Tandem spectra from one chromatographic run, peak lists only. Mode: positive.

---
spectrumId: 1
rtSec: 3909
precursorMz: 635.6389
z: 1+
m_z: [617.6362, 265.2231, 616.6932, 266.2180, 264.2490, 605.6440, 283.2284, 604.6414, 267.2247, 615.7297, 618.2773, 268.3337, 369.3593, 282.1767, 370.3567, 284.2448]
i: [999, 460, 434, 279, 238, 125, 68, 60, 59, 48, 46, 45, 36, 36, 35, 33]

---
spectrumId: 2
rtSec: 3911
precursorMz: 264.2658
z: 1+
m_z: [204.1765, 178.1403, 82.0512, 246.1706, 247.2865, 207.1472, 121.0843, 163.0762, 219.0130, 164.1871, 221.2644, 107.0926, 205.1466, 176.0091, 149.0184, 165.1996, 178.8914, 228.1459]
i: [999, 407, 310, 294, 208, 195, 107, 76, 65, 56, 56, 55, 50, 50, 49, 48, 46, 46]

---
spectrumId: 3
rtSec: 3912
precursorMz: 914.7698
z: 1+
m_z: [897.7727, 617.6184, 855.6537, 879.8505, 627.5702, 599.5061, 641.5324, 626.6061, 615.5580, 589.5078, 640.5073, 856.7327, 896.8300, 566.5648, 616.4510, 567.5074, 267.1252, 593.6090]
i: [999, 663, 658, 657, 643, 505, 442, 290, 285, 281, 257, 232, 220, 185, 141, 135, 130, 116]

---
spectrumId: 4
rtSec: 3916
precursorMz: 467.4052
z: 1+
m_z: [183.1159, 211.1479, 109.0523, 123.0652, 137.0834, 110.9958, 193.1956, 165.1899, 212.2112, 151.1225]
i: [999, 934, 392, 188, 96, 90, 79, 72, 44, 31]

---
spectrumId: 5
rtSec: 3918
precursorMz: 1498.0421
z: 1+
m_z: [897.5081, 899.5831, 879.5714, 601.5460, 873.6011, 625.5052, 599.6033, 1479.9927, 898.8915, 624.6515, 871.4882, 880.5173, 641.4425, 706.5598, 1315.2103, 900.7312, 801.7190, 1443.4022]
i: [999, 494, 244, 235, 213, 160, 110, 103, 103, 73, 71, 68, 65, 64, 61, 53, 48, 47]

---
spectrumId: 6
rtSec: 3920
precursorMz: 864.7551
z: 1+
m_z: [184.0720, 146.9807, 681.6443, 681.5498, 659.5934, 185.0748, 805.6315]
i: [999, 203, 156, 95, 68, 38, 37]

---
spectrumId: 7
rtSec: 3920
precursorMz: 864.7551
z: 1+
m_z: [805.6007, 591.5231, 577.4754, 590.4628, 576.4755, 566.4907, 567.4556, 681.6011, 806.5598, 589.4521, 184.0406, 723.6694, 565.5540, 847.5883, 537.4438, 561.4320, 575.4808, 693.5359]
i: [999, 268, 254, 213, 181, 158, 134, 133, 91, 81, 76, 72, 72, 69, 58, 58, 51, 50]

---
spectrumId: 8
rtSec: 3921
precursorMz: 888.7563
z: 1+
m_z: [575.5313, 615.5366, 591.5265, 589.4996, 871.7717, 601.5711, 617.5347, 573.5207, 853.7815, 829.6123, 870.6940, 845.7568, 747.7714, 565.5256]
i: [999, 860, 519, 269, 200, 195, 90, 88, 72, 51, 45, 39, 37, 37]

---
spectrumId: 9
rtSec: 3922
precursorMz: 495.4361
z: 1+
m_z: [211.1452, 183.1346, 239.1892, 109.0668, 123.0600, 439.2051, 137.1248, 193.1921, 151.1317, 212.2501, 440.3150]
i: [999, 415, 361, 265, 186, 159, 151, 74, 58, 47, 42]

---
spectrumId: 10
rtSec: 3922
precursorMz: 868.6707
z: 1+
m_z: [184.0166, 727.6779, 683.6318, 850.7677, 613.6318, 611.5978, 727.0026, 809.7045]
i: [999, 196, 102, 36, 36, 33, 32, 32]

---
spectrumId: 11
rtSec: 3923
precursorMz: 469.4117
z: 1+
m_z: [212.1403, 183.1217, 184.0996, 211.1080, 109.1115, 213.2247, 123.0557, 110.0421, 185.1693, 111.0674, 240.2849, 138.1070, 124.1313, 166.1460, 137.1066, 451.2416, 239.2736, 156.1165]
i: [999, 941, 794, 791, 625, 469, 352, 302, 278, 192, 158, 139, 137, 127, 118, 92, 74, 71]

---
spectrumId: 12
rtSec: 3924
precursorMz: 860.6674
m_z: [515.3837, 539.3944, 843.6664, 671.4669, 229.1154, 825.6635, 311.1744, 476.4086, 269.1764, 541.3473, 287.2611, 801.5791, 842.5986, 293.2065, 615.5488, 643.5366, 565.5316, 517.4869]
i: [999, 981, 579, 265, 182, 89, 78, 68, 65, 55, 55, 54, 52, 49, 48, 42, 42, 41]

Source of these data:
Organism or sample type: Mus musculus
Study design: Lipidomics of mouse lungs during normal postnatal development, comparing post-natal day 7, day 14 and adult animals. Lipid fractions from a modified Folch extraction were analysed by LC-MS/MS.
Strain: C57BL/6J
Method: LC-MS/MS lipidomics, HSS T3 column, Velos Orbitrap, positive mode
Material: lung
Data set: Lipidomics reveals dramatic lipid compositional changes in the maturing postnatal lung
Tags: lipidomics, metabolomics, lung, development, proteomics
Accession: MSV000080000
